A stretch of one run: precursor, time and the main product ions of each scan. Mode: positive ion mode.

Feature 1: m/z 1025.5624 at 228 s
(373.1700,7)  (583.3228,13)
(653.4022,7)  (781.4601,38)
(782.4623,22)  (783.4615,4)
(827.4293,71)  (828.4310,33)
(829.4327,8)  (1025.5657,100)

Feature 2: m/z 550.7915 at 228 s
(136.0762,10)  (213.0873,10)
(217.1333,7)  (230.1137,100)
(231.1163,10)  (235.1447,14)
(245.1280,8)  (263.1401,7)
(337.2239,22)  (365.2187,18)

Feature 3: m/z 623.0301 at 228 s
(393.9706,13)  (413.9759,11)
(415.9708,10)  (455.9868,17)
(475.9939,13)  (477.9905,27)
(540.0051,90)  (541.0095,7)
(558.0179,22)  (623.0317,100)

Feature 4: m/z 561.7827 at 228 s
(136.0754,77)  (215.1375,13)
(217.1328,37)  (230.1140,100)
(231.1129,19)  (235.1447,70)
(245.1254,25)  (263.1391,33)
(360.1892,13)  (365.2173,13)

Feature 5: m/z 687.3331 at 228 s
(201.1253,6)  (212.1012,17)
(213.1240,11)  (217.0816,15)
(229.1550,100)  (230.1164,10)
(230.1623,12)  (288.1191,10)
(440.2563,23)  (441.2575,10)

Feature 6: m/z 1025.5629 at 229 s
(373.1719,7)  (583.3237,15)
(653.4012,7)  (781.4594,39)
(782.4644,22)  (783.4672,5)
(827.4297,79)  (828.4330,39)
(829.4337,10)  (1025.5659,100)

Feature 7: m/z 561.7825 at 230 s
(136.0760,19)  (217.1369,22)
(230.1137,100)  (235.1429,63)
(245.1146,10)  (245.1323,17)
(263.1411,23)  (264.1432,8)
(337.2220,22)  (365.2195,15)

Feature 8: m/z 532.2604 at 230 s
(155.0789,10)  (171.1429,12)
(187.1087,13)  (197.1294,8)
(213.1171,8)  (215.1419,10)
(219.1316,12)  (229.1549,100)
(244.1338,9)  (532.2551,20)

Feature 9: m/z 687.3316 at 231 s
(212.1034,14)  (217.0809,15)
(229.1546,100)  (230.1568,15)
(288.1188,12)  (343.1978,5)
(440.2503,35)  (441.2523,8)
(534.2207,5)  (619.2722,5)

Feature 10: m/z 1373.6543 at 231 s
(212.0976,6)  (515.1735,5)
(554.3298,5)  (916.4171,5)
(917.4075,6)  (934.4046,13)
(935.4099,11)  (1079.0215,6)
(1087.5291,5)  (1373.6570,100)

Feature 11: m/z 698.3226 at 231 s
(212.1052,8)  (217.0836,16)
(229.1548,100)  (230.1135,5)
(230.1590,14)  (231.1629,5)
(288.1161,12)  (440.2520,24)
(441.2514,11)  (462.2368,9)

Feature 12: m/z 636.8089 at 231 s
(212.1015,10)  (229.1554,100)
(230.1613,9)  (244.1277,11)
(310.2112,15)  (314.1484,8)
(381.2777,8)  (425.2754,14)
(440.2503,24)  (534.2208,9)

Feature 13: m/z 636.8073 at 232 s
(169.1321,8)  (212.0991,8)
(213.1200,17)  (229.1539,100)
(230.1559,24)  (310.2110,11)
(409.2791,17)  (425.2737,20)
(440.2461,13)  (534.2180,10)

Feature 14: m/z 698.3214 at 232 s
(212.1015,10)  (217.0841,16)
(229.1534,100)  (230.1161,12)
(230.1574,20)  (244.1281,10)
(245.1310,10)  (288.1199,22)
(440.2492,34)  (555.2681,9)

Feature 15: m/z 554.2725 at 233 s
(116.0715,12)  (136.0779,18)
(213.0893,17)  (217.1370,10)
(230.1136,100)  (231.1163,25)
(235.1443,11)  (337.2233,23)
(365.2200,30)  (366.2191,12)

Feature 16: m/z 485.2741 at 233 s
(132.0801,60)  (133.0841,11)
(136.0746,10)  (167.0834,10)
(201.1378,100)  (229.1326,32)
(241.1527,21)  (242.1596,11)
(251.1588,8)  (257.1298,28)

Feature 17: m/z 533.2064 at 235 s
(126.0942,10)  (146.0272,43)
(147.0771,10)  (199.1111,10)
(212.1062,10)  (229.0697,9)
(229.1552,100)  (230.1573,30)
(277.0687,14)  (278.0669,9)

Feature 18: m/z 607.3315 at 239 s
(116.0691,11)  (136.0783,8)
(155.0824,8)  (185.1640,14)
(213.0889,10)  (213.1593,8)
(229.1517,9)  (230.1138,100)
(337.2220,7)  (365.2185,8)

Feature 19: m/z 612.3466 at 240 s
(174.1161,9)  (217.1331,14)
(229.1555,23)  (230.1133,19)
(231.1643,8)  (244.1307,13)
(259.1572,47)  (284.1321,9)
(287.1506,100)  (327.1795,8)

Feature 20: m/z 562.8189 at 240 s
(171.1494,55)  (199.1079,33)
(199.1443,34)  (227.1030,61)
(292.1664,19)  (342.1824,21)
(344.1817,100)  (345.1855,19)
(455.2654,36)  (472.2915,20)

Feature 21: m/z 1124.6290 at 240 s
(472.2393,5)  (583.3234,6)
(653.3999,3)  (781.4581,22)
(782.4628,10)  (783.4640,3)
(926.4982,30)  (927.5002,18)
(928.5004,5)  (1124.6349,100)

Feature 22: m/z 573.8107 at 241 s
(171.1496,82)  (199.1082,12)
(199.1438,55)  (227.1032,32)
(230.1132,22)  (344.1824,52)
(426.2183,13)  (474.7436,100)
(475.2446,42)  (475.7440,20)

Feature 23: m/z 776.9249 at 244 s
(230.1136,19)  (245.1126,100)
(246.1159,19)  (331.1610,12)
(583.3259,17)  (584.3110,9)
(626.3635,8)  (707.4105,11)
(725.4163,43)  (726.4155,15)

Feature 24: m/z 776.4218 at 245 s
(230.1191,8)  (245.1130,100)
(246.1178,20)  (331.1560,8)
(583.3250,15)  (584.3219,8)
(682.3825,6)  (707.4091,8)
(725.4182,35)  (726.4203,11)

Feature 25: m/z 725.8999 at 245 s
(215.1400,11)  (230.1163,19)
(245.1150,100)  (246.1169,21)
(426.2371,9)  (455.2689,11)
(583.3257,23)  (606.3578,14)
(624.3700,22)  (723.3887,8)

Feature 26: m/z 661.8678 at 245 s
(229.1540,6)  (230.1133,8)
(230.1574,5)  (245.1125,100)
(246.1139,9)  (397.2411,10)
(496.3123,12)  (497.3068,6)
(583.3259,12)  (584.3280,6)

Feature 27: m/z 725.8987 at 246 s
(140.0721,9)  (215.1411,9)
(229.1614,15)  (230.1115,14)
(244.1299,14)  (245.1141,100)
(326.2054,10)  (585.3245,10)
(624.3676,18)  (625.3684,18)

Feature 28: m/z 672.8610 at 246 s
(215.1369,20)  (230.1137,11)
(245.1147,100)  (246.1131,11)
(298.1759,12)  (398.2554,11)
(473.2717,55)  (474.2774,15)
(496.3143,30)  (497.3140,13)

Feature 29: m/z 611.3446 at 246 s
(197.1275,14)  (230.1219,7)
(245.1124,100)  (246.1158,19)
(296.1967,10)  (344.1840,10)
(355.1638,13)  (455.2670,9)
(583.3132,7)  (584.3304,7)

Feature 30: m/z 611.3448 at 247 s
(148.0612,5)  (201.1245,8)
(229.1555,12)  (245.1130,100)
(246.1213,10)  (296.1941,10)
(342.1806,6)  (395.2703,8)
(583.3290,15)  (584.3365,6)

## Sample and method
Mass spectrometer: maXis
Time: 3 h
Setting: bioreactor
Treatment: Tyrosocholic acid
Project: Bile Acid Bioreactor Samples
Keywords: Bile Acids
MassIVE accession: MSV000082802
